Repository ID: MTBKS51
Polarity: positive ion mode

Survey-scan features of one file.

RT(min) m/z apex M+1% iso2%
17.06 531.443 1.5e2 - -
17.06 656.563 1.5e2 - -
17.06 518.469 1.2e2 - -
17.06 527.439 1.2e2 - -
17.07 564.549 1.8e2 - -
17.07 594.600 1.7e2 - -
17.07 536.517 1.7e2 - -
17.07 550.531 1.6e2 54 -
17.07 552.547 1.6e2 - -
17.07 612.527 1.4e2 - -
17.07 455.403 1.4e2 - -
17.07 424.370 1.3e2 - -
17.08 454.405 2.9e2 - -
17.08 528.425 2.6e2 - -
17.08 570.475 2.1e2 - -
17.08 572.467 2.1e2 - -
17.08 586.496 1.5e2 - -
17.08 522.498 1.5e2 - -
17.08 702.554 1.3e2 67 -
17.08 602.567 1.3e2 - -
17.09 566.567 1.8e2 40 -
17.10 526.441 1.9e2 - -
17.10 468.412 1.8e2 - -
17.10 571.474 1.6e2 - -
17.10 534.503 1.3e2 - -
17.10 335.284 1.3e2 - -
17.11 608.614 1.6e2 - -
17.11 556.460 1.5e2 - -
17.11 438.390 1.4e2 - -
17.11 632.613 1.4e2 - -
17.11 505.442 1.2e2 - -
17.12 592.584 1.8e2 - -
17.12 548.520 1.4e2 - -
17.13 578.570 1.7e2 - -
17.13 604.577 1.7e2 - -
17.14 620.616 1.6e2 - -
17.14 507.459 1.3e2 - -
17.14 532.476 1.2e2 - -
17.15 572.460 2.0e2 - -
17.15 529.434 1.7e2 - -
17.15 391.293 1.5e2 - -
17.15 576.548 1.5e2 56 -
17.15 508.480 1.4e2 - -
17.15 493.446 1.3e2 - -
17.15 560.518 1.2e2 - -
17.15 587.496 1.2e2 - -
17.16 396.343 1.7e2 - -
17.16 542.445 1.5e2 - -
17.16 543.459 1.3e2 - -
17.16 494.463 1.2e2 - -
17.16 616.484 1.2e2 - -
17.17 580.585 1.6e2 - -
17.17 510.502 1.3e2 - -
17.17 482.429 2.0e2 - -
17.17 634.632 1.6e2 - -
17.17 648.646 1.4e2 - -
17.17 366.329 1.4e2 - -
17.17 517.440 1.3e2 - -
17.17 519.465 1.3e2 - -
17.18 570.477 2.1e2 - -
17.18 556.469 1.6e2 - -
17.18 441.373 1.3e2 - -
17.18 589.520 1.2e2 - -
17.18 648.653 1.2e2 - -
17.19 590.566 1.6e2 - -
17.19 480.441 1.3e2 - -
17.19 636.640 1.2e2 - -
17.20 440.369 2.6e2 - -
17.20 454.387 2.0e2 - -
17.20 606.598 1.8e2 49 -
17.20 628.550 1.5e2 - -
17.20 424.377 1.4e2 - -
17.21 552.542 1.8e2 - -
17.21 468.405 1.5e2 - -
17.22 614.515 2.2e2 - -
17.22 512.422 1.5e2 - -
17.23 658.530 1.9e2 - -
17.23 600.508 1.7e2 - -
17.23 548.510 1.4e2 - -
17.23 636.648 1.3e2 - -
17.23 601.511 1.2e2 - -
17.23 520.482 1.2e2 - -
17.23 550.537 1.6e2 - -
17.23 622.631 1.5e2 - -
17.23 604.585 1.4e2 - -
17.23 487.389 1.4e2 - -
17.24 498.409 1.7e2 - -
17.24 524.516 1.6e2 - -
17.24 357.267 1.6e2 - -
17.24 594.603 1.5e2 49 -
17.24 563.502 1.5e2 - -
17.24 538.534 1.4e2 - -
17.24 452.410 1.3e2 - -
17.24 700.583 1.3e2 - -
17.25 507.465 1.2e2 - -
17.26 571.470 1.4e2 - -
17.26 503.428 1.3e2 - -
17.27 620.619 1.6e2 - -
17.27 656.574 1.4e2 - -
17.28 578.564 1.7e2 - -
17.28 602.564 1.4e2 - -
17.28 588.542 1.2e2 - -
17.28 618.597 1.5e2 - -
17.28 592.587 1.5e2 - -
17.28 586.502 1.5e2 - -
17.28 535.489 1.2e2 - -
17.29 594.598 1.9e2 - -
17.29 552.548 1.8e2 - -
17.29 468.405 1.7e2 - -
17.30 419.329 1.9e2 - -
17.30 606.597 1.6e2 - -
17.30 571.483 1.3e2 - -
17.30 646.627 1.2e2 - -
17.31 401.295 1.8e2 - -
17.32 664.482 1.7e2 49 -
17.33 763.534 5.8e2 - -
17.33 663.470 3.3e2 47 -
17.33 694.513 2.9e2 62 -
17.33 709.531 1.8e2 - -
17.33 680.505 1.4e2 - -
17.33 506.460 1.3e2 - -
17.33 731.523 1.2e2 - -
17.34 750.540 2.8e2 59 26
17.34 708.529 2.5e2 72 -
17.34 764.553 5.9e2 38 13
17.34 482.424 1.8e2 - -
17.34 536.520 1.4e2 - -
17.35 527.440 1.3e2 - -
17.36 519.462 1.3e2 - -
17.36 578.572 1.3e2 - -
17.38 507.467 1.4e2 - -
17.39 538.538 1.6e2 - -
17.40 468.411 1.4e2 - -
17.40 646.621 1.4e2 - -
17.40 556.461 1.3e2 - -
17.41 632.611 1.5e2 - -
17.42 759.240 1.7e2 - -
17.42 531.449 1.5e2 - -
17.42 485.394 1.5e2 - -
17.43 618.590 1.7e2 - -
17.43 529.437 1.7e2 - -
17.43 860.684 1.6e2 51 -
17.43 573.479 1.3e2 - -
17.44 758.239 2.2e2 - -
17.44 538.532 1.6e2 38 -
17.45 572.465 2.1e2 - -
17.45 562.531 1.6e2 - -
17.45 586.501 1.4e2 - -
17.45 522.503 1.4e2 - -
17.45 816.658 1.8e2 55 -
17.45 760.238 1.5e2 - -
17.46 505.443 1.3e2 - -
17.46 441.365 1.3e2 - -
17.47 772.625 2.5e2 48 20
17.47 440.368 2.4e2 - -
17.47 702.561 1.7e2 - -
17.47 606.595 1.7e2 - -
17.47 564.540 1.7e2 - -
17.47 556.457 1.3e2 - -
17.47 563.512 1.2e2 - -
17.48 614.505 2.0e2 - -
17.48 699.232 1.7e2 - -
17.48 632.604 1.4e2 - -
17.48 634.630 1.4e2 - -
17.48 527.440 1.2e2 - -
17.48 602.560 1.2e2 - -
17.49 580.579 1.6e2 - -
17.49 560.515 1.4e2 - -
17.50 792.579 4.1e2 60 -
17.50 797.536 2.2e2 53 -
17.50 396.341 1.5e2 - -
17.50 536.517 1.5e2 - -
17.50 685.216 5.2e2 - -
17.50 686.217 4.0e2 48 27
17.50 728.606 2.6e2 58 28
17.50 592.581 1.8e2 - -
17.50 620.618 1.6e2 - -
17.50 608.619 1.4e2 - -
17.50 615.518 1.4e2 - -
17.50 700.234 1.3e2 - -
17.51 684.217 7.1e2 - -
17.51 698.235 2.5e2 - -
17.51 622.628 1.6e2 - -
17.51 468.412 1.4e2 - -
17.51 517.434 1.3e2 - -
17.52 684.582 3.4e2 47 -
17.54 640.551 2.7e2 - -
17.54 641.547 1.5e2 - -
17.54 507.466 1.3e2 - -
17.54 636.648 1.3e2 - -
17.54 512.429 1.3e2 - -
17.54 698.604 1.2e2 - -
17.55 642.570 1.4e2 - -
17.55 588.540 1.2e2 - -
17.55 700.585 1.2e2 - -
17.56 604.580 1.5e2 - -
17.56 596.525 2.5e2 - -
17.57 552.522 2.8e2 - -
17.57 566.546 2.1e2 - -
17.57 600.513 1.4e2 - -
17.57 562.537 1.3e2 - -
17.57 601.489 1.2e2 - -
17.57 650.656 1.2e2 - -
17.58 557.460 1.7e2 - -
17.58 522.495 1.5e2 - -
17.58 524.519 1.2e2 56 -
17.58 509.474 1.2e2 - -
17.59 102.130 2.1e2 - -
17.59 508.478 1.7e2 - -
17.59 529.432 1.6e2 - -
17.60 614.511 1.7e2 - -
17.61 144.982 6.1e2 - -
17.61 146.983 3.9e2 - -
17.61 103.959 2.6e2 - -
17.61 513.425 1.8e2 - -
17.61 608.609 1.6e2 - -
17.61 576.543 1.3e2 - -
17.61 573.477 1.3e2 - -
17.62 357.267 2.0e2 27 -
17.63 445.329 2.3e2 28 -
17.63 401.293 2.2e2 - -
17.63 473.374 1.2e2 - -
17.63 489.348 1.2e2 - -
17.64 592.573 1.6e2 - -
17.64 634.623 1.4e2 - -
17.64 273.172 1.3e2 - -
17.64 632.615 1.3e2 - -
17.66 578.566 1.6e2 - -
17.67 776.245 1.7e2 61 65
17.67 552.546 1.6e2 - -
17.67 790.266 1.4e2 76 62
17.67 473.379 1.3e2 - -
17.67 496.460 1.4e2 - -
17.67 534.499 1.4e2 - -
17.67 557.471 1.2e2 - -
17.68 523.499 1.4e2 - -
17.68 524.512 1.3e2 - -
17.68 546.495 1.2e2 - -
17.69 454.391 2.3e2 - -
17.69 410.359 2.0e2 - -
17.69 571.479 1.3e2 - -
17.69 646.632 1.2e2 - -
17.70 503.435 1.3e2 - -
17.70 615.509 1.2e2 - -
17.71 614.520 1.9e2 - -
17.71 529.439 1.5e2 - -
17.71 604.582 1.5e2 - -
17.71 517.440 1.5e2 - -
17.71 580.584 1.4e2 - -
17.71 576.549 1.3e2 - -
17.73 566.565 1.6e2 - -
17.73 396.339 1.3e2 - -
17.74 564.550 1.6e2 50 -
17.74 620.609 1.6e2 - -
17.74 521.478 1.3e2 - -
17.74 588.541 1.2e2 - -
17.75 594.605 1.6e2 - -
17.75 606.597 1.5e2 - -
17.75 556.465 1.3e2 - -
17.75 557.465 1.3e2 - -
17.75 532.476 1.2e2 - -
17.75 602.565 1.2e2 - -
17.75 506.463 1.2e2 - -
17.75 533.477 1.2e2 - -
17.76 586.497 1.6e2 - -
17.76 529.442 1.6e2 - -
17.76 366.326 1.5e2 - -
17.76 526.447 1.5e2 - -
17.76 543.462 1.4e2 - -
17.76 548.514 1.4e2 - -
17.76 622.638 1.3e2 - -
17.76 505.450 1.3e2 - -
17.76 463.406 1.3e2 - -
17.77 562.530 1.4e2 59 -
17.77 634.632 1.4e2 - -
17.77 509.478 1.4e2 - -
17.77 519.466 1.4e2 - -
17.77 517.448 1.3e2 - -
17.77 487.394 1.3e2 - -
17.77 699.518 1.3e2 - -
17.77 512.429 1.2e2 - -
17.77 536.517 1.5e2 - -
17.77 510.496 1.3e2 - -
17.77 507.461 1.3e2 - -
17.77 465.416 1.3e2 - -
17.77 461.388 1.2e2 - -
17.78 440.369 2.2e2 - -
17.78 454.385 2.1e2 - -
17.78 531.454 1.6e2 - -
17.78 493.448 1.3e2 - -
17.78 573.482 1.3e2 - -
17.78 485.397 1.3e2 - -
17.78 545.477 1.3e2 - -
17.78 479.433 1.2e2 - -
17.79 620.618 1.5e2 - -
17.80 486.829 6.9e2 41 56
17.80 527.859 4.9e2 39 -
17.80 484.839 1.2e2 - -
17.81 336.879 8.9e2 - -
17.81 449.799 7.9e2 - -
17.81 467.809 6.6e2 - -
17.81 334.882 6.6e2 - -
17.81 140.998 6.0e2 - -
17.81 340.877 5.3e2 - -
17.81 180.957 4.9e2 - -
17.81 491.827 4.9e2 50 -
17.81 453.796 4.9e2 - -
17.81 139.989 4.9e2 - -
17.81 494.823 4.8e2 - -
17.81 192.982 3.7e2 - -
17.81 142.996 2.8e2 - -
17.81 465.812 1.7e2 - -
17.81 445.804 1.7e2 - -
17.81 508.835 1.3e2 - -
17.82 190.983 6.8e2 - -
17.82 102.510 6.5e2 - -
17.82 338.879 5.5e2 - -
17.82 264.854 4.9e2 - -
17.82 103.510 4.2e2 - -
17.82 112.019 3.9e2 - -
17.82 287.863 3.7e2 - -
17.82 104.510 3.1e2 - -
17.82 194.983 2.9e2 - -
17.82 115.970 1.5e2 - -
17.83 111.020 7.7e2 - -
17.83 141.925 7.0e2 16 71
17.83 174.960 4.8e2 - -
17.83 223.993 2.3e2 - -
17.84 131.934 4.1e2 - -
17.84 139.929 3.2e2 - -
17.84 144.986 3.0e2 - -
17.85 294.861 2.0e2 - -
17.87 110.020 4.2e2 - -
17.87 153.956 1.7e2 - -
17.88 151.956 2.5e2 - -
17.88 297.883 1.3e2 - -
17.89 149.957 3.5e2 - -
17.90 182.986 6.0e2 13 -
17.90 169.983 1.2e2 - -
17.91 158.963 7.1e2 - -
17.91 303.889 1.5e2 - -
17.92 130.970 3.3e2 - -
17.92 128.955 2.7e2 - -
17.92 295.889 2.2e2 - -
17.92 297.888 1.4e2 - -
17.93 258.889 3.3e2 - -
17.93 111.979 2.0e2 - -
17.93 299.898 1.8e2 - -
17.96 141.957 9.3e2 - -
17.96 154.992 4.7e2 - -
17.96 159.972 1.6e2 - -
17.96 408.794 1.4e2 - -
17.98 113.962 8.3e2 - -
17.99 246.869 2.3e2 - -
17.99 287.892 3.9e2 - -
18.03 142.966 1.3e2 - -
18.04 139.969 1.5e2 - -
18.04 363.797 1.4e2 - -
18.05 246.867 2.6e2 10 -
18.16 111.976 1.2e2 - -
